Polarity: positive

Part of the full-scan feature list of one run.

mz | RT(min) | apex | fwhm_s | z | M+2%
118.945 | 0.11 | 1.4e1 | 8 | - | -
117.940 | 0.13 | 1.5e1 | 3 | - | -
135.949 | 0.15 | 1.4e1 | 10 | - | -
128.954 | 0.16 | 3.7e1 | 7 | - | -
158.965 | 0.25 | 5.8e1 | 5 | - | -
143.956 | 0.26 | 1.8e1 | 8 | - | -
143.962 | 0.33 | 2.5e1 | 6 | - | -
158.007 | 0.36 | 1.3e1 | 4 | - | -
117.936 | 0.39 | 2.2e1 | 3 | - | -
186.958 | 0.40 | 2.3e1 | 6 | - | -
158.000 | 0.40 | 1.5e1 | 5 | - | -
135.946 | 0.40 | 1.3e1 | 5 | - | -
128.953 | 0.41 | 4.3e1 | 18 | - | -
112.957 | 0.44 | 1.3e1 | 12 | - | -
117.938 | 0.47 | 2.5e1 | 10 | - | -
118.945 | 0.51 | 1.2e1 | 6 | - | -
143.958 | 0.52 | 2.2e1 | 2 | - | -
128.955 | 0.54 | 3.9e1 | 7 | - | -
145.928 | 0.57 | 2.0e1 | 7 | - | -
145.934 | 0.59 | 2.2e1 | 6 | - | -
113.964 | 0.60 | 4.6e1 | 8 | - | -
128.951 | 0.62 | 3.7e1 | 8 | - | -
117.935 | 0.62 | 3.1e1 | 6 | - | -
118.941 | 0.62 | 1.4e1 | 6 | - | -
146.164 | 0.68 | 4.2e1 | 5 | - | -
728.853 | 0.70 | 5.7e1 | 4 | - | -
726.867 | 0.70 | 5.6e1 | 4 | - | -
871.814 | 0.70 | 4.7e1 | 3 | 1 | -
115.988 | 0.70 | 3.8e1 | 4 | - | -
117.946 | 0.70 | 3.3e1 | 4 | - | -
297.949 | 0.70 | 3.3e1 | 3 | - | -
116.986 | 0.70 | 2.9e1 | 5 | - | -
941.778 | 0.70 | 2.3e1 | 4 | - | -
336.919 | 0.70 | 2.3e1 | 3 | - | -
941.292 | 0.70 | 1.8e1 | 3 | - | -
101.027 | 0.70 | 1.8e1 | 2 | - | -
127.028 | 0.70 | 1.7e1 | 3 | - | -
756.841 | 0.71 | 6.1e1 | 4 | - | -
786.809 | 0.71 | 5.7e1 | 4 | - | -
752.856 | 0.71 | 5.3e1 | 3 | - | -
757.839 | 0.71 | 5.2e1 | 3 | - | -
785.806 | 0.71 | 5.2e1 | 4 | - | -
583.894 | 0.71 | 5.1e1 | 3 | - | -
387.905 | 0.71 | 4.1e1 | 3 | - | -
497.914 | 0.71 | 4.1e1 | 4 | - | -
867.849 | 0.71 | 3.4e1 | 3 | - | -
470.919 | 0.71 | 3.2e1 | 3 | - | -
685.815 | 0.71 | 3.0e1 | 3 | - | -
265.930 | 0.71 | 2.9e1 | 4 | - | -
110.310 | 0.71 | 2.8e1 | 3 | - | -
897.798 | 0.71 | 2.6e1 | 3 | - | -
798.824 | 0.71 | 2.3e1 | 3 | - | -
901.785 | 0.71 | 2.2e1 | 3 | - | -
369.873 | 0.71 | 2.1e1 | 4 | - | -
985.797 | 0.71 | 1.9e1 | 2 | - | -
654.831 | 0.71 | 1.6e1 | 4 | - | -
606.853 | 0.71 | 1.6e1 | 3 | - | -
560.826 | 0.71 | 1.3e1 | 4 | - | -
556.859 | 0.72 | 6.2e1 | 3 | - | -
615.859 | 0.72 | 5.5e1 | 4 | - | -
301.904 | 0.72 | 4.8e1 | 3 | - | -
499.898 | 0.72 | 4.8e1 | 5 | - | -
483.857 | 0.72 | 4.3e1 | 3 | - | -
899.800 | 0.72 | 3.8e1 | 3 | - | -
123.042 | 0.72 | 3.8e1 | 4 | - | -
133.002 | 0.72 | 3.7e1 | 3 | - | -
105.005 | 0.72 | 3.4e1 | 4 | - | -
538.886 | 0.72 | 3.1e1 | 4 | - | -
271.946 | 0.72 | 3.1e1 | 4 | - | -
569.832 | 0.72 | 2.6e1 | 4 | - | -
170.064 | 0.72 | 2.4e1 | 4 | - | -
635.815 | 0.72 | 1.9e1 | 4 | - | -
451.908 | 0.73 | 5.5e1 | 4 | - | -
758.827 | 0.73 | 4.3e1 | 3 | - | -
725.854 | 0.73 | 3.3e1 | 4 | - | -
482.847 | 0.73 | 3.0e1 | 4 | - | -
636.823 | 0.73 | 2.0e1 | 3 | - | -
100.025 | 0.74 | 5.8e1 | 4 | - | -
894.490 | 0.80 | 6.0e1 | 3 | - | -
133.061 | 0.85 | 6.6e1 | 3 | - | -
472.854 | 0.85 | 6.1e1 | 3 | - | -
134.047 | 0.85 | 5.4e1 | 9 | - | -
120.065 | 0.85 | 4.4e1 | 3 | - | -
252.973 | 0.86 | 5.4e1 | 3 | - | -
203.052 | 0.87 | 6.6e1 | 4 | - | -
177.063 | 0.87 | 4.3e1 | 6 | - | -
520.215 | 0.88 | 2.9e1 | 3 | - | -
159.053 | 0.89 | 5.9e1 | 2 | - | -
513.116 | 0.89 | 3.3e1 | 2 | - | -
166.914 | 0.89 | 1.7e1 | 2 | - | -
527.145 | 0.92 | 5.4e1 | 4 | - | -
115.040 | 0.92 | 2.9e1 | 3 | - | -
136.064 | 0.93 | 6.5e1 | 3 | - | -
152.058 | 0.93 | 5.9e1 | 2 | - | -
109.029 | 0.93 | 4.3e1 | 2 | - | -
382.866 | 0.93 | 2.7e1 | 5 | - | -
106.049 | 0.93 | 2.1e1 | 4 | - | -
381.549 | 0.94 | 6.3e1 | 3 | - | -
525.668 | 0.94 | 4.2e1 | 3 | - | -
645.161 | 0.94 | 3.4e1 | 4 | - | -
